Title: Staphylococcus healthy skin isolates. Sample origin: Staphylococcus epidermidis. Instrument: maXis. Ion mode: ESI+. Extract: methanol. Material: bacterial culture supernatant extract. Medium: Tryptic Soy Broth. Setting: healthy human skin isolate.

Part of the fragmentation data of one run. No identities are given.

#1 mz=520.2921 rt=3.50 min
| m/z | rel. int. |
|---|---|
| 244.121 | 100 |
| 259.125 | 59 |
| 245.115 | 53 |
| 136.074 | 50 |
| 229.152 | 50 |
| 116.073 | 39 |
| 245.080 | 35 |
| 263.137 | 35 |
| 274.108 | 31 |
| 197.129 | 30 |
| 183.153 | 28 |
| 215.132 | 23 |
| 372.208 | 23 |
| 263.061 | 23 |
| 187.111 | 23 |
| 358.220 | 23 |
| 516.240 | 22 |
| 148.047 | 22 |
| 211.142 | 22 |
| 86.100 | 21 |
| 315.192 | 21 |
| 518.276 | 21 |

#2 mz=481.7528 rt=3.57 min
| m/z | rel. int. |
|---|---|
| 223.109 | 100 |
| 120.081 | 81 |
| 245.130 | 40 |
| 227.103 | 28 |
| 229.144 | 22 |
| 116.072 | 21 |
| 199.110 | 17 |
| 217.135 | 17 |
| 326.188 | 17 |
| 195.112 | 13 |
| 479.266 | 12 |
| 392.237 | 12 |
| 172.116 | 11 |
| 228.118 | 11 |
| 171.112 | 10 |
| 224.100 | 9 |
| 226.133 | 9 |
| 86.096 | 9 |
| 268.176 | 9 |
| 246.131 | 8 |
| 148.061 | 8 |
| 451.227 | 8 |

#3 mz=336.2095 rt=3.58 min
| m/z | rel. int. |
|---|---|
| 120.079 | 100 |
| 132.101 | 43 |
| 199.145 | 28 |
| 171.144 | 26 |
| 245.131 | 25 |
| 217.123 | 21 |
| 279.161 | 19 |
| 296.190 | 18 |
| 166.084 | 17 |
| 126.052 | 15 |
| 294.171 | 14 |
| 86.094 | 12 |
| 172.154 | 12 |
| 195.116 | 11 |
| 133.111 | 10 |
| 87.101 | 10 |
| 187.092 | 10 |
| 130.065 | 10 |
| 229.149 | 9 |
| 334.155 | 9 |
| 143.120 | 8 |
| 213.130 | 8 |

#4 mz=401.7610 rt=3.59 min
| m/z | rel. int. |
|---|---|
| 229.152 | 100 |
| 251.148 | 36 |
| 364.233 | 27 |
| 116.071 | 24 |
| 223.154 | 13 |
| 376.197 | 12 |
| 230.151 | 9 |
| 234.117 | 8 |
| 252.151 | 5 |
| 229.102 | 5 |
| 166.057 | 5 |
| 261.134 | 5 |
| 211.145 | 4 |
| 291.213 | 4 |
| 86.098 | 4 |
| 110.070 | 4 |
| 176.083 | 4 |
| 377.202 | 4 |
| 235.130 | 4 |
| 319.215 | 4 |
| 249.094 | 4 |
| 253.158 | 3 |

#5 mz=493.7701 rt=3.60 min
| m/z | rel. int. |
|---|---|
| 116.070 | 100 |
| 229.155 | 59 |
| 263.137 | 34 |
| 235.142 | 27 |
| 217.129 | 24 |
| 252.137 | 19 |
| 136.074 | 16 |
| 399.205 | 16 |
| 245.127 | 16 |
| 337.222 | 15 |
| 240.167 | 14 |
| 261.118 | 14 |
| 233.128 | 13 |
| 365.215 | 11 |
| 230.154 | 11 |
| 199.145 | 11 |
| 117.074 | 10 |
| 230.111 | 9 |
| 360.195 | 9 |
| 491.174 | 9 |
| 155.081 | 8 |
| 286.182 | 8 |

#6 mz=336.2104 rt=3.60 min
| m/z | rel. int. |
|---|---|
| 132.102 | 100 |
| 314.186 | 93 |
| 296.191 | 81 |
| 120.080 | 70 |
| 199.143 | 65 |
| 298.207 | 55 |
| 86.098 | 53 |
| 279.171 | 48 |
| 217.126 | 41 |
| 294.033 | 39 |
| 167.111 | 35 |
| 98.060 | 32 |
| 244.133 | 31 |
| 126.056 | 29 |
| 110.070 | 27 |
| 116.073 | 27 |
| 229.150 | 27 |
| 197.119 | 26 |
| 334.176 | 26 |
| 125.092 | 25 |
| 152.052 | 25 |
| 179.109 | 25 |

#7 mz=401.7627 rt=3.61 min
| m/z | rel. int. |
|---|---|
| 229.155 | 100 |
| 251.153 | 28 |
| 364.233 | 12 |
| 261.133 | 11 |
| 249.096 | 11 |
| 234.118 | 10 |
| 376.196 | 9 |
| 230.164 | 8 |
| 116.070 | 8 |
| 223.148 | 7 |
| 279.141 | 6 |
| 211.143 | 6 |
| 338.130 | 5 |
| 251.117 | 5 |
| 235.120 | 5 |
| 183.143 | 4 |
| 255.078 | 4 |
| 331.164 | 4 |
| 365.244 | 4 |
| 310.168 | 4 |
| 184.147 | 4 |
| 229.068 | 4 |

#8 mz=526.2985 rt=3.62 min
| m/z | rel. int. |
|---|---|
| 526.299 | 100 |
| 215.136 | 52 |
| 312.171 | 39 |
| 227.154 | 32 |
| 395.229 | 26 |
| 171.093 | 24 |
| 229.156 | 17 |
| 227.105 | 15 |
| 212.103 | 15 |
| 413.226 | 15 |
| 414.210 | 15 |
| 244.128 | 14 |
| 284.177 | 14 |
| 158.080 | 12 |
| 116.070 | 12 |
| 396.229 | 12 |
| 230.108 | 12 |
| 132.099 | 11 |
| 230.153 | 11 |
| 217.136 | 11 |
| 267.136 | 10 |
| 236.145 | 10 |

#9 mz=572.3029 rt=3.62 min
| m/z | rel. int. |
|---|---|
| 229.155 | 100 |
| 230.113 | 29 |
| 344.179 | 26 |
| 230.159 | 22 |
| 197.090 | 17 |
| 116.068 | 17 |
| 199.145 | 16 |
| 231.116 | 13 |
| 213.121 | 13 |
| 217.133 | 12 |
| 183.149 | 12 |
| 245.126 | 11 |
| 244.130 | 11 |
| 326.209 | 11 |
| 344.142 | 9 |
| 474.749 | 9 |
| 249.117 | 8 |
| 118.088 | 8 |
| 383.236 | 7 |
| 343.166 | 7 |
| 345.160 | 7 |
| 227.104 | 7 |

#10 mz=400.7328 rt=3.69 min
| m/z | rel. int. |
|---|---|
| 116.071 | 100 |
| 116.054 | 32 |
| 229.154 | 24 |
| 175.102 | 16 |
| 362.177 | 13 |
| 155.083 | 12 |
| 344.204 | 12 |
| 215.147 | 10 |
| 181.141 | 10 |
| 327.132 | 10 |
| 115.084 | 10 |
| 171.111 | 10 |
| 117.077 | 9 |
| 272.170 | 9 |
| 260.061 | 9 |
| 239.065 | 9 |
| 310.205 | 9 |
| 157.107 | 8 |
| 136.083 | 8 |
| 218.110 | 8 |
| 244.135 | 8 |
| 330.191 | 8 |

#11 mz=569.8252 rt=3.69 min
| m/z | rel. int. |
|---|---|
| 245.114 | 100 |
| 229.154 | 43 |
| 358.200 | 33 |
| 213.156 | 26 |
| 342.178 | 20 |
| 312.230 | 20 |
| 199.145 | 16 |
| 171.146 | 16 |
| 227.102 | 15 |
| 217.132 | 14 |
| 185.162 | 13 |
| 343.181 | 13 |
| 230.114 | 12 |
| 455.264 | 12 |
| 183.149 | 12 |
| 116.074 | 12 |
| 359.198 | 11 |
| 427.267 | 11 |
| 344.185 | 10 |
| 244.132 | 10 |
| 195.115 | 9 |
| 199.106 | 9 |

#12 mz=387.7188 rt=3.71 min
| m/z | rel. int. |
|---|---|
| 229.152 | 100 |
| 230.165 | 29 |
| 302.159 | 24 |
| 215.135 | 20 |
| 203.119 | 15 |
| 340.199 | 14 |
| 217.134 | 13 |
| 360.188 | 13 |
| 186.084 | 12 |
| 245.139 | 11 |
| 309.149 | 11 |
| 189.104 | 11 |
| 243.151 | 11 |
| 120.084 | 10 |
| 186.114 | 10 |
| 139.132 | 10 |
| 285.133 | 10 |
| 171.108 | 10 |
| 119.091 | 10 |
| 92.057 | 10 |
| 339.170 | 10 |
| 195.115 | 9 |

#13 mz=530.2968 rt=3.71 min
| m/z | rel. int. |
|---|---|
| 530.294 | 100 |
| 229.155 | 99 |
| 215.140 | 38 |
| 246.111 | 37 |
| 195.113 | 25 |
| 155.082 | 23 |
| 245.126 | 20 |
| 230.158 | 18 |
| 116.063 | 15 |
| 326.207 | 13 |
| 417.214 | 13 |
| 441.258 | 12 |
| 302.141 | 12 |
| 245.101 | 11 |
| 127.083 | 11 |
| 284.141 | 11 |
| 147.116 | 10 |
| 228.120 | 9 |
| 169.136 | 9 |
| 183.145 | 9 |
| 486.269 | 9 |
| 237.126 | 9 |

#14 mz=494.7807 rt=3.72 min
| m/z | rel. int. |
|---|---|
| 229.154 | 100 |
| 235.144 | 68 |
| 269.096 | 64 |
| 230.156 | 53 |
| 116.068 | 49 |
| 215.135 | 48 |
| 118.090 | 46 |
| 264.138 | 36 |
| 482.289 | 34 |
| 263.134 | 33 |
| 171.105 | 31 |
| 251.080 | 31 |
| 360.175 | 31 |
| 213.103 | 30 |
| 183.112 | 29 |
| 468.270 | 29 |
| 217.139 | 28 |
| 244.127 | 25 |
| 188.101 | 24 |
| 101.066 | 24 |
| 110.072 | 24 |
| 230.115 | 24 |

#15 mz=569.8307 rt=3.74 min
| m/z | rel. int. |
|---|---|
| 229.156 | 100 |
| 245.113 | 86 |
| 358.202 | 41 |
| 213.156 | 33 |
| 226.119 | 29 |
| 116.070 | 29 |
| 183.148 | 29 |
| 215.139 | 28 |
| 229.111 | 25 |
| 486.274 | 22 |
| 110.070 | 19 |
| 199.140 | 19 |
| 183.115 | 17 |
| 326.204 | 16 |
| 195.107 | 16 |
| 359.207 | 16 |
| 171.147 | 16 |
| 197.126 | 16 |
| 344.168 | 15 |
| 264.127 | 14 |
| 230.110 | 14 |
| 246.094 | 14 |

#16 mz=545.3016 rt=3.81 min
| m/z | rel. int. |
|---|---|
| 473.274 | 100 |
| 197.127 | 24 |
| 229.152 | 24 |
| 525.286 | 21 |
| 245.127 | 19 |
| 116.068 | 14 |
| 296.195 | 14 |
| 169.132 | 14 |
| 217.135 | 13 |
| 376.224 | 9 |
| 212.104 | 8 |
| 201.122 | 8 |
| 263.128 | 8 |
| 507.299 | 8 |
| 381.225 | 8 |
| 408.217 | 8 |
| 279.173 | 8 |
| 183.146 | 7 |
| 409.197 | 7 |
| 230.106 | 7 |
| 329.174 | 6 |
| 367.268 | 6 |

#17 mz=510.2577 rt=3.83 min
| m/z | rel. int. |
|---|---|
| 245.117 | 100 |
| 116.070 | 39 |
| 231.078 | 39 |
| 136.076 | 32 |
| 86.104 | 30 |
| 229.157 | 29 |
| 215.140 | 25 |
| 267.161 | 25 |
| 417.140 | 22 |
| 302.111 | 21 |
| 402.220 | 21 |
| 284.159 | 19 |
| 186.014 | 18 |
| 104.053 | 18 |
| 143.081 | 18 |
| 385.254 | 18 |
| 404.728 | 17 |
| 344.252 | 17 |
| 288.180 | 17 |
| 196.085 | 15 |
| 274.113 | 15 |
| 426.712 | 15 |

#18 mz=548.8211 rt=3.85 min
| m/z | rel. int. |
|---|---|
| 473.271 | 100 |
| 230.114 | 99 |
| 229.148 | 79 |
| 474.278 | 69 |
| 197.130 | 43 |
| 286.171 | 40 |
| 361.207 | 34 |
| 116.068 | 33 |
| 263.139 | 31 |
| 213.157 | 28 |
| 235.144 | 28 |
| 245.122 | 28 |
| 228.129 | 25 |
| 395.264 | 24 |
| 526.293 | 24 |
| 376.229 | 23 |
| 426.235 | 22 |
| 217.137 | 22 |
| 306.158 | 21 |
| 460.211 | 21 |
| 272.104 | 21 |
| 230.164 | 20 |

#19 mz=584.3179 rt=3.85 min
| m/z | rel. int. |
|---|---|
| 229.157 | 100 |
| 231.121 | 81 |
| 211.138 | 73 |
| 259.117 | 48 |
| 235.142 | 40 |
| 327.217 | 39 |
| 326.209 | 39 |
| 230.112 | 38 |
| 360.186 | 37 |
| 263.138 | 32 |
| 469.268 | 32 |
| 245.097 | 28 |
| 183.135 | 28 |
| 245.126 | 27 |
| 169.134 | 25 |
| 197.129 | 25 |
| 399.207 | 24 |
| 354.200 | 24 |
| 246.123 | 23 |
| 383.228 | 22 |
| 362.152 | 22 |
| 183.104 | 21 |

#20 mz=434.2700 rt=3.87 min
| m/z | rel. int. |
|---|---|
| 296.194 | 100 |
| 395.263 | 47 |
| 169.136 | 34 |
| 132.100 | 31 |
| 229.156 | 25 |
| 197.127 | 24 |
| 86.097 | 18 |
| 120.082 | 18 |
| 245.133 | 17 |
| 198.130 | 17 |
| 393.243 | 16 |
| 294.173 | 16 |
| 279.169 | 15 |
| 367.256 | 12 |
| 282.044 | 12 |
| 396.205 | 11 |
| 284.207 | 10 |
| 223.146 | 10 |
| 249.113 | 10 |
| 301.089 | 9 |
| 327.138 | 9 |
| 199.145 | 9 |

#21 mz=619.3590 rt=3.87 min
| m/z | rel. int. |
|---|---|
| 344.181 | 100 |
| 312.228 | 70 |
| 213.160 | 43 |
| 583.324 | 26 |
| 185.163 | 26 |
| 227.100 | 24 |
| 229.153 | 23 |
| 245.127 | 22 |
| 199.105 | 22 |
| 345.185 | 22 |
| 342.181 | 22 |
| 244.128 | 19 |
| 344.143 | 16 |
| 217.130 | 14 |
| 247.134 | 13 |
| 427.280 | 11 |
| 555.337 | 11 |
| 326.172 | 10 |
| 118.080 | 10 |
| 472.288 | 9 |
| 477.999 | 9 |
| 195.111 | 9 |

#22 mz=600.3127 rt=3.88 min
| m/z | rel. int. |
|---|---|
| 247.117 | 100 |
| 485.248 | 93 |
| 275.112 | 67 |
| 600.318 | 61 |
| 360.192 | 56 |
| 326.204 | 54 |
| 486.252 | 43 |
| 372.165 | 43 |
| 116.071 | 34 |
| 183.149 | 28 |
| 230.114 | 26 |
| 229.155 | 25 |
| 245.140 | 25 |
| 179.057 | 17 |
| 211.146 | 15 |
| 457.256 | 15 |
| 191.058 | 14 |
| 373.168 | 13 |
| 598.337 | 11 |
| 361.196 | 11 |
| 241.160 | 10 |
| 327.214 | 10 |

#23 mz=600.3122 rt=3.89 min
| m/z | rel. int. |
|---|---|
| 275.113 | 100 |
| 247.118 | 89 |
| 485.250 | 75 |
| 600.315 | 60 |
| 372.166 | 60 |
| 326.207 | 59 |
| 183.151 | 39 |
| 360.190 | 39 |
| 229.150 | 37 |
| 230.109 | 29 |
| 486.250 | 26 |
| 248.119 | 26 |
| 373.169 | 22 |
| 457.257 | 20 |
| 116.069 | 20 |
| 263.135 | 19 |
| 276.113 | 18 |
| 245.128 | 16 |
| 241.154 | 15 |
| 211.140 | 14 |
| 179.057 | 13 |
| 191.056 | 13 |

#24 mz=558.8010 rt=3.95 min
| m/z | rel. int. |
|---|---|
| 229.153 | 100 |
| 231.083 | 79 |
| 116.072 | 77 |
| 346.101 | 76 |
| 360.191 | 60 |
| 263.140 | 45 |
| 247.131 | 38 |
| 211.174 | 30 |
| 347.112 | 27 |
| 148.061 | 24 |
| 227.087 | 22 |
| 430.250 | 21 |
| 264.140 | 20 |
| 489.266 | 20 |
| 445.137 | 19 |
| 445.174 | 19 |
| 417.178 | 18 |
| 246.097 | 18 |
| 286.181 | 17 |
| 182.043 | 17 |
| 230.155 | 17 |
| 425.280 | 17 |

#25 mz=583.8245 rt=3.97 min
| m/z | rel. int. |
|---|---|
| 344.182 | 100 |
| 229.153 | 81 |
| 360.192 | 73 |
| 245.127 | 63 |
| 263.138 | 49 |
| 327.215 | 43 |
| 342.146 | 36 |
| 227.105 | 35 |
| 241.158 | 34 |
| 116.070 | 34 |
| 229.115 | 32 |
| 472.246 | 31 |
| 118.088 | 31 |
| 326.198 | 31 |
| 345.181 | 29 |
| 361.194 | 29 |
| 217.133 | 26 |
| 114.092 | 25 |
| 427.264 | 25 |
| 214.083 | 24 |
| 226.157 | 23 |
| 231.122 | 22 |

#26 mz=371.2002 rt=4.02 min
| m/z | rel. int. |
|---|---|
| 229.148 | 100 |
| 231.114 | 50 |
| 86.097 | 32 |
| 259.120 | 27 |
| 229.112 | 23 |
| 230.150 | 22 |
| 257.182 | 19 |
| 163.050 | 18 |
| 334.247 | 18 |
| 356.172 | 18 |
| 275.116 | 17 |
| 356.145 | 16 |
| 184.150 | 15 |
| 327.195 | 15 |
| 260.122 | 15 |
| 328.183 | 14 |
| 227.097 | 14 |
| 196.134 | 13 |
| 327.261 | 13 |
| 146.017 | 12 |
| 159.089 | 12 |
| 186.101 | 11 |

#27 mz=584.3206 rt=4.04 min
| m/z | rel. int. |
|---|---|
| 326.204 | 100 |
| 344.182 | 76 |
| 213.160 | 75 |
| 360.187 | 72 |
| 231.124 | 65 |
| 230.114 | 59 |
| 245.114 | 50 |
| 263.131 | 45 |
| 469.258 | 45 |
| 185.161 | 45 |
| 244.126 | 32 |
| 356.179 | 32 |
| 345.198 | 30 |
| 584.320 | 30 |
| 259.112 | 29 |
| 303.209 | 28 |
| 261.129 | 27 |
| 301.157 | 27 |
| 211.143 | 27 |
| 361.192 | 25 |
| 501.199 | 25 |
| 227.106 | 25 |

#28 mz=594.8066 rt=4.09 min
| m/z | rel. int. |
|---|---|
| 230.113 | 100 |
| 278.189 | 51 |
| 200.137 | 49 |
| 215.141 | 36 |
| 351.169 | 35 |
| 228.136 | 30 |
| 183.142 | 28 |
| 323.177 | 25 |
| 358.147 | 22 |
| 232.097 | 19 |
| 337.222 | 19 |
| 231.122 | 19 |
| 139.044 | 19 |
| 261.093 | 18 |
| 584.698 | 18 |
| 231.102 | 17 |
| 231.003 | 17 |
| 364.148 | 16 |
| 244.125 | 16 |
| 197.128 | 16 |
| 477.255 | 16 |
| 187.102 | 15 |

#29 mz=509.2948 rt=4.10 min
| m/z | rel. int. |
|---|---|
| 281.153 | 100 |
| 394.234 | 96 |
| 116.069 | 46 |
| 509.291 | 38 |
| 229.150 | 37 |
| 366.233 | 30 |
| 395.235 | 25 |
| 199.156 | 24 |
| 281.125 | 24 |
| 261.144 | 21 |
| 396.238 | 20 |
| 230.156 | 19 |
| 490.262 | 19 |
| 255.115 | 17 |
| 211.143 | 16 |
| 362.153 | 16 |
| 394.190 | 16 |
| 507.241 | 16 |
| 181.095 | 16 |
| 393.187 | 16 |
| 150.086 | 15 |
| 465.327 | 15 |

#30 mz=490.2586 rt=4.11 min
| m/z | rel. int. |
|---|---|
| 229.156 | 100 |
| 359.158 | 18 |
| 116.073 | 13 |
| 230.153 | 9 |
| 230.167 | 9 |
| 245.066 | 8 |
| 257.099 | 8 |
| 273.158 | 8 |
| 146.042 | 7 |
| 377.213 | 7 |
| 480.349 | 7 |
| 327.265 | 7 |
| 270.108 | 6 |
| 197.068 | 6 |
| 154.085 | 6 |
| 472.239 | 6 |
| 168.063 | 6 |
| 181.094 | 6 |
| 234.116 | 6 |
| 361.157 | 6 |
| 86.095 | 5 |
| 301.128 | 5 |

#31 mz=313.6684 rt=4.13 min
| m/z | rel. int. |
|---|---|
| 273.133 | 100 |
| 116.069 | 52 |
| 206.059 | 30 |
| 301.128 | 27 |
| 274.133 | 24 |
| 188.041 | 18 |
| 178.064 | 14 |
| 231.086 | 11 |
| 183.154 | 9 |
| 302.133 | 9 |
| 160.031 | 9 |
| 183.108 | 7 |
| 217.074 | 6 |
| 275.114 | 5 |
| 120.078 | 5 |
| 257.121 | 5 |
| 160.049 | 5 |
| 255.121 | 5 |
| 205.075 | 5 |
| 205.976 | 5 |
| 232.092 | 5 |
| 112.054 | 5 |

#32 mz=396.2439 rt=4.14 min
| m/z | rel. int. |
|---|---|
| 229.152 | 100 |
| 212.120 | 38 |
| 353.186 | 35 |
| 273.133 | 29 |
| 212.084 | 27 |
| 230.152 | 24 |
| 256.127 | 20 |
| 375.160 | 18 |
| 120.071 | 17 |
| 152.082 | 17 |
| 394.157 | 17 |
| 280.151 | 16 |
| 274.133 | 15 |
| 394.226 | 14 |
| 186.113 | 14 |
| 358.082 | 14 |
| 244.116 | 14 |
| 266.112 | 14 |
| 223.083 | 13 |
| 325.131 | 13 |
| 240.129 | 12 |
| 342.236 | 11 |

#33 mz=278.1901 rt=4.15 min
| m/z | rel. int. |
|---|---|
| 278.186 | 100 |
| 233.131 | 23 |
| 191.083 | 20 |
| 91.057 | 15 |
| 217.099 | 10 |
| 167.097 | 9 |
| 120.083 | 8 |
| 180.093 | 7 |
| 211.138 | 7 |
| 234.138 | 7 |
| 214.154 | 7 |
| 178.079 | 6 |
| 218.092 | 6 |
| 105.068 | 6 |
| 179.081 | 5 |
| 149.023 | 5 |
| 205.093 | 5 |
| 235.131 | 5 |
| 243.104 | 3 |
| 233.052 | 2 |

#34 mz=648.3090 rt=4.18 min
| m/z | rel. int. |
|---|---|
| 229.152 | 100 |
| 648.302 | 90 |
| 360.193 | 68 |
| 116.074 | 38 |
| 338.206 | 33 |
| 361.186 | 31 |
| 295.106 | 26 |
| 646.355 | 25 |
| 230.115 | 24 |
| 259.157 | 23 |
| 428.195 | 23 |
| 336.192 | 23 |
| 229.122 | 22 |
| 481.049 | 21 |
| 505.247 | 20 |
| 244.136 | 20 |
| 265.048 | 20 |
| 645.360 | 20 |
| 160.114 | 19 |
| 168.057 | 19 |
| 198.119 | 18 |
| 116.052 | 18 |

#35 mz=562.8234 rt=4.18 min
| m/z | rel. int. |
|---|---|
| 229.154 | 100 |
| 199.144 | 63 |
| 344.184 | 42 |
| 245.123 | 41 |
| 295.163 | 34 |
| 171.150 | 33 |
| 227.105 | 28 |
| 292.167 | 26 |
| 269.155 | 25 |
| 345.182 | 25 |
| 268.172 | 24 |
| 328.169 | 23 |
| 342.173 | 23 |
| 86.098 | 23 |
| 313.055 | 21 |
| 331.143 | 21 |
| 118.077 | 20 |
| 247.172 | 20 |
| 326.160 | 19 |
| 217.119 | 18 |
| 236.029 | 18 |
| 446.213 | 18 |

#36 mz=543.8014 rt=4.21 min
| m/z | rel. int. |
|---|---|
| 116.071 | 100 |
| 229.154 | 18 |
| 233.137 | 10 |
| 326.206 | 6 |
| 261.127 | 5 |
| 386.173 | 5 |
| 234.144 | 4 |
| 255.114 | 4 |
| 506.269 | 4 |
| 420.173 | 4 |
| 473.273 | 4 |
| 86.098 | 4 |
| 245.135 | 4 |
| 392.176 | 3 |
| 244.125 | 3 |
| 205.141 | 3 |
| 117.074 | 3 |
| 183.146 | 3 |
| 289.071 | 3 |
| 263.147 | 3 |
| 359.185 | 3 |
| 218.098 | 3 |

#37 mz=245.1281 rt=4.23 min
| m/z | rel. int. |
|---|---|
| 120.078 | 100 |
| 86.085 | 64 |
| 226.177 | 60 |
| 132.052 | 51 |
| 218.053 | 19 |

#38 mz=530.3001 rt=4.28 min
| m/z | rel. int. |
|---|---|
| 229.155 | 100 |
| 229.131 | 31 |
| 155.075 | 22 |
| 528.293 | 19 |
| 225.114 | 19 |
| 120.081 | 18 |
| 129.099 | 16 |
| 215.142 | 16 |
| 406.198 | 16 |
| 187.100 | 15 |
| 302.143 | 15 |
| 271.139 | 15 |
| 183.151 | 15 |
| 166.094 | 15 |
| 252.125 | 15 |
| 326.173 | 15 |
| 235.090 | 14 |
| 274.158 | 14 |
| 515.127 | 14 |
| 359.184 | 13 |
| 237.143 | 13 |
| 283.143 | 13 |

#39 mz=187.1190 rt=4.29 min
| m/z | rel. int. |
|---|---|
| 187.117 | 100 |
| 181.127 | 19 |
| 163.116 | 19 |
| 170.121 | 15 |

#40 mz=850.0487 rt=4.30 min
| m/z | rel. int. |
|---|---|
| 808.001 | 100 |
| 850.048 | 23 |
| 809.004 | 16 |
| 199.106 | 15 |
| 183.152 | 14 |
| 675.997 | 11 |
| 244.126 | 10 |
| 555.270 | 9 |
| 211.139 | 9 |
| 695.979 | 9 |
| 229.154 | 9 |
| 847.438 | 8 |
| 848.367 | 8 |
| 589.262 | 7 |
| 263.103 | 7 |
| 360.178 | 7 |
| 339.926 | 7 |
| 704.334 | 7 |
| 655.963 | 7 |
| 680.347 | 7 |
| 701.427 | 7 |
| 247.132 | 6 |

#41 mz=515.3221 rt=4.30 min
| m/z | rel. int. |
|---|---|
| 215.143 | 100 |
| 245.114 | 66 |
| 273.198 | 59 |
| 301.191 | 58 |
| 515.320 | 41 |
| 230.159 | 35 |
| 229.155 | 33 |
| 174.129 | 29 |
| 199.142 | 22 |
| 358.207 | 21 |
| 203.105 | 19 |
| 283.161 | 18 |
| 344.193 | 18 |
| 275.117 | 18 |
| 217.122 | 17 |
| 257.063 | 17 |
| 214.120 | 16 |
| 422.240 | 15 |
| 247.120 | 15 |
| 447.259 | 14 |
| 200.157 | 14 |
| 259.137 | 14 |

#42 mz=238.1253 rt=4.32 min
| m/z | rel. int. |
|---|---|
| 219.132 | 100 |
| 228.121 | 78 |

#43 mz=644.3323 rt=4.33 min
| m/z | rel. int. |
|---|---|
| 229.152 | 100 |
| 493.235 | 35 |
| 283.108 | 30 |
| 644.333 | 24 |
| 255.104 | 21 |
| 380.161 | 18 |
| 360.184 | 17 |
| 381.164 | 13 |
| 116.074 | 12 |
| 244.125 | 10 |
| 230.147 | 10 |
| 624.334 | 9 |
| 230.105 | 9 |
| 296.164 | 8 |
| 380.131 | 8 |
| 416.183 | 8 |
| 211.132 | 8 |
| 227.111 | 8 |
| 257.149 | 8 |
| 324.159 | 7 |
| 417.186 | 6 |
| 398.179 | 6 |

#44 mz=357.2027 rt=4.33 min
| m/z | rel. int. |
|---|---|
| 247.119 | 100 |
| 229.149 | 65 |
| 275.113 | 37 |
| 332.098 | 28 |
| 86.100 | 21 |
| 191.051 | 20 |
| 175.141 | 19 |
| 183.132 | 16 |
| 183.170 | 15 |
| 225.113 | 15 |
| 277.112 | 14 |
| 204.102 | 11 |
| 248.123 | 11 |
| 250.032 | 9 |
| 339.218 | 9 |
| 355.215 | 9 |
| 357.202 | 9 |
| 278.168 | 7 |
| 258.099 | 5 |
| 281.066 | 5 |

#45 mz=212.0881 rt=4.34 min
| m/z | rel. int. |
|---|---|
| 169.074 | 100 |
| 183.153 | 58 |
| 105.032 | 51 |
| 138.127 | 36 |
| 139.071 | 35 |
| 94.038 | 34 |
| 155.158 | 32 |
| 86.091 | 31 |
| 193.077 | 30 |
| 212.086 | 26 |
| 149.064 | 19 |

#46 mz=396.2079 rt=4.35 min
| m/z | rel. int. |
|---|---|
| 229.162 | 100 |
| 325.141 | 48 |
| 325.120 | 42 |
| 353.142 | 41 |
| 240.051 | 28 |
| 306.189 | 18 |
| 185.074 | 17 |
| 183.148 | 17 |
| 259.067 | 17 |
| 273.136 | 15 |
| 351.126 | 15 |
| 229.057 | 14 |
| 378.330 | 14 |
| 223.092 | 14 |
| 211.145 | 14 |
| 304.107 | 14 |
| 258.059 | 13 |
| 172.118 | 13 |
| 354.138 | 13 |
| 256.078 | 13 |
| 166.110 | 12 |
| 202.060 | 12 |

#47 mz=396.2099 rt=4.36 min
| m/z | rel. int. |
|---|---|
| 229.155 | 100 |
| 325.138 | 77 |
| 86.098 | 60 |
| 353.122 | 31 |
| 183.154 | 23 |
| 258.070 | 23 |
| 231.119 | 22 |
| 230.153 | 19 |
| 240.054 | 19 |
| 244.128 | 18 |
| 394.222 | 16 |
| 212.061 | 16 |
| 259.117 | 15 |
| 264.080 | 15 |
| 166.041 | 14 |
| 377.066 | 14 |
| 254.086 | 13 |
| 252.088 | 13 |
| 355.132 | 13 |
| 259.143 | 12 |
| 307.114 | 12 |
| 354.133 | 12 |

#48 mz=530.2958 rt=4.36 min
| m/z | rel. int. |
|---|---|
| 229.155 | 100 |
| 200.072 | 23 |
| 230.156 | 22 |
| 299.141 | 22 |
| 300.140 | 14 |
| 530.292 | 14 |
| 206.052 | 12 |
| 271.145 | 12 |
| 218.121 | 10 |
| 116.037 | 9 |
| 281.166 | 9 |
| 232.170 | 9 |
| 170.143 | 9 |
| 116.069 | 9 |
| 86.099 | 8 |
| 359.216 | 7 |
| 398.134 | 7 |
| 201.085 | 7 |
| 282.138 | 7 |
| 189.042 | 7 |
| 256.124 | 7 |
| 268.167 | 7 |

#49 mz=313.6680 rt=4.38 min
| m/z | rel. int. |
|---|---|
| 273.134 | 100 |
| 116.070 | 30 |
| 301.131 | 20 |
| 206.059 | 20 |
| 231.122 | 18 |
| 188.046 | 17 |
| 274.135 | 13 |
| 301.107 | 12 |
| 211.143 | 11 |
| 183.146 | 7 |
| 175.054 | 7 |
| 161.083 | 6 |
| 273.065 | 5 |
| 302.139 | 5 |
| 118.084 | 5 |
| 176.067 | 5 |
| 205.070 | 5 |
| 217.056 | 5 |
| 232.133 | 5 |
| 233.126 | 5 |
| 237.129 | 5 |
| 295.225 | 5 |

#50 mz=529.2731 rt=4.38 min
| m/z | rel. int. |
|---|---|
| 229.153 | 100 |
| 88.105 | 15 |
| 236.069 | 14 |
| 243.151 | 14 |
| 310.153 | 13 |
| 255.111 | 13 |
| 120.072 | 12 |
| 209.070 | 11 |
| 223.106 | 11 |
| 246.122 | 11 |
| 472.214 | 10 |
| 200.068 | 10 |
| 256.118 | 10 |
| 230.160 | 10 |
| 273.138 | 10 |
| 299.142 | 10 |
| 207.053 | 9 |
| 424.102 | 9 |
| 302.145 | 9 |
| 116.068 | 9 |
| 199.179 | 9 |
| 527.326 | 9 |

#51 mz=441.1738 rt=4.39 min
| m/z | rel. int. |
|---|---|
| 266.129 | 100 |
| 294.121 | 26 |
| 441.171 | 23 |
| 267.122 | 10 |
| 324.098 | 10 |
| 295.123 | 9 |
| 439.294 | 9 |
| 267.096 | 8 |
| 168.072 | 7 |
| 185.072 | 7 |
| 198.044 | 6 |
| 296.109 | 6 |
| 226.090 | 6 |
| 211.139 | 6 |
| 187.105 | 5 |
| 245.109 | 5 |
| 183.147 | 5 |
| 280.137 | 5 |
| 212.087 | 5 |
| 224.158 | 5 |
| 312.107 | 5 |
| 300.170 | 4 |

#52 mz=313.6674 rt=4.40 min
| m/z | rel. int. |
|---|---|
| 273.132 | 100 |
| 116.071 | 98 |
| 301.131 | 53 |
| 302.132 | 20 |
| 206.051 | 19 |
| 274.134 | 19 |
| 231.124 | 13 |
| 188.050 | 12 |
| 205.071 | 11 |
| 301.085 | 10 |
| 232.130 | 8 |
| 211.137 | 8 |
| 245.075 | 7 |
| 231.088 | 7 |
| 183.154 | 6 |
| 285.127 | 6 |
| 97.067 | 5 |
| 195.139 | 5 |
| 202.086 | 4 |
| 203.052 | 4 |
| 254.130 | 4 |
| 278.252 | 4 |

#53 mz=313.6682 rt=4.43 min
| m/z | rel. int. |
|---|---|
| 116.071 | 100 |
| 273.137 | 67 |
| 205.071 | 34 |
| 211.147 | 29 |
| 301.134 | 27 |
| 159.091 | 25 |
| 212.143 | 22 |
| 166.127 | 21 |
| 184.152 | 21 |
| 170.114 | 20 |
| 182.054 | 20 |
| 188.050 | 17 |
| 231.115 | 17 |
| 200.168 | 16 |
| 274.095 | 15 |
| 273.103 | 15 |
| 255.107 | 14 |
| 269.168 | 13 |
| 302.122 | 13 |
| 188.033 | 12 |
| 183.154 | 11 |
| 301.111 | 11 |

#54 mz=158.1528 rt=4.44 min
| m/z | rel. int. |
|---|---|
| 115.967 | 100 |

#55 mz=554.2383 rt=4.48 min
| m/z | rel. int. |
|---|---|
| 292.110 | 100 |
| 264.111 | 42 |
| 229.158 | 29 |
| 195.050 | 16 |
| 351.107 | 15 |
| 265.113 | 13 |
| 195.111 | 12 |
| 229.133 | 11 |
| 293.121 | 11 |
| 217.133 | 11 |
| 84.080 | 10 |
| 167.068 | 10 |
| 522.161 | 10 |
| 245.112 | 9 |
| 326.208 | 9 |
| 360.197 | 9 |
| 361.202 | 8 |
| 185.071 | 8 |
| 209.058 | 8 |
| 214.132 | 8 |
| 253.098 | 8 |
| 342.130 | 8 |

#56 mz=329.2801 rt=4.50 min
| m/z | rel. int. |
|---|---|
| 185.163 | 100 |
| 210.259 | 60 |
| 311.160 | 56 |
| 295.219 | 51 |
| 171.107 | 47 |
| 109.100 | 44 |
| 212.142 | 44 |
| 219.110 | 44 |
| 304.111 | 43 |
| 277.218 | 42 |
| 121.084 | 41 |
| 293.172 | 41 |
| 213.162 | 38 |
| 268.186 | 32 |
| 327.089 | 25 |
| 302.059 | 19 |
| 294.272 | 14 |

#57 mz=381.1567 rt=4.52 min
| m/z | rel. int. |
|---|---|
| 381.158 | 100 |
| 105.033 | 16 |
| 231.119 | 12 |
| 273.134 | 11 |
| 232.134 | 9 |
| 163.058 | 8 |
| 201.140 | 6 |
| 349.149 | 6 |
| 193.075 | 5 |
| 106.033 | 5 |
| 162.066 | 5 |
| 208.062 | 5 |
| 196.999 | 5 |
| 104.999 | 4 |
| 263.132 | 4 |
| 337.161 | 4 |
| 197.118 | 4 |
| 259.118 | 4 |
| 172.955 | 4 |
| 231.090 | 4 |
| 358.054 | 3 |
| 183.037 | 3 |

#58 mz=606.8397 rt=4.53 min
| m/z | rel. int. |
|---|---|
| 230.115 | 100 |
| 365.204 | 21 |
| 211.146 | 19 |
| 344.189 | 19 |
| 229.152 | 17 |
| 227.109 | 15 |
| 604.293 | 15 |
| 294.141 | 14 |
| 205.096 | 14 |
| 384.187 | 14 |
| 327.198 | 13 |
| 337.221 | 12 |
| 375.246 | 12 |
| 505.181 | 12 |
| 116.054 | 11 |
| 195.103 | 11 |
| 246.112 | 11 |
| 240.162 | 11 |
| 184.133 | 10 |
| 596.357 | 10 |
| 231.099 | 10 |
| 241.080 | 10 |

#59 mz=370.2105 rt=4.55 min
| m/z | rel. int. |
|---|---|
| 273.133 | 100 |
| 229.154 | 87 |
| 301.130 | 44 |
| 274.140 | 18 |
| 178.063 | 15 |
| 160.048 | 12 |
| 230.154 | 10 |
| 302.125 | 9 |
| 211.146 | 8 |
| 206.053 | 7 |
| 132.104 | 7 |
| 229.118 | 6 |
| 255.112 | 6 |
| 301.081 | 6 |
| 207.057 | 4 |
| 223.177 | 4 |
| 217.068 | 4 |
| 342.234 | 4 |
| 283.170 | 3 |
| 86.097 | 3 |
| 183.122 | 3 |
| 172.913 | 3 |

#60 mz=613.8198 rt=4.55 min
| m/z | rel. int. |
|---|---|
| 420.185 | 100 |
| 120.082 | 62 |
| 307.112 | 49 |
| 86.096 | 48 |
| 226.121 | 47 |
| 318.173 | 43 |
| 204.128 | 32 |
| 201.124 | 27 |
| 431.260 | 27 |
| 229.151 | 25 |
| 301.152 | 25 |
| 421.200 | 22 |
| 279.112 | 21 |
| 237.162 | 21 |
| 268.129 | 21 |
| 254.111 | 19 |
| 296.148 | 19 |
| 243.101 | 19 |
| 116.073 | 18 |
| 245.110 | 18 |
| 243.145 | 18 |
| 392.207 | 17 |

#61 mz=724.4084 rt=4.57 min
| m/z | rel. int. |
|---|---|
| 248.161 | 100 |
| 360.161 | 57 |
| 342.143 | 25 |
| 129.102 | 24 |
| 459.228 | 18 |
| 243.139 | 15 |
| 86.096 | 14 |
| 247.072 | 13 |
| 460.224 | 13 |
| 343.150 | 12 |
| 249.176 | 11 |
| 229.061 | 11 |
| 530.265 | 11 |
| 252.123 | 10 |
| 629.293 | 10 |
| 575.343 | 10 |
| 643.360 | 10 |
| 446.291 | 10 |
| 415.255 | 9 |
| 431.219 | 9 |
| 544.311 | 9 |
| 228.162 | 9 |

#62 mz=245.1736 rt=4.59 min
| m/z | rel. int. |
|---|---|
| 115.080 | 100 |
| 180.022 | 100 |
| 135.118 | 92 |
| 124.083 | 89 |
| 198.196 | 89 |
| 132.100 | 74 |
| 230.135 | 56 |

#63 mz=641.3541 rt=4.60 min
| m/z | rel. int. |
|---|---|
| 344.171 | 100 |
| 227.106 | 41 |
| 245.127 | 40 |
| 531.284 | 37 |
| 199.102 | 34 |
| 227.078 | 32 |
| 389.125 | 26 |
| 181.099 | 25 |
| 345.190 | 25 |
| 84.043 | 24 |
| 223.070 | 24 |
| 455.268 | 24 |
| 344.113 | 23 |
| 215.139 | 22 |
| 207.122 | 22 |
| 261.118 | 22 |
| 245.080 | 21 |
| 246.107 | 21 |
| 284.165 | 21 |
| 354.212 | 20 |
| 308.234 | 19 |
| 199.134 | 19 |
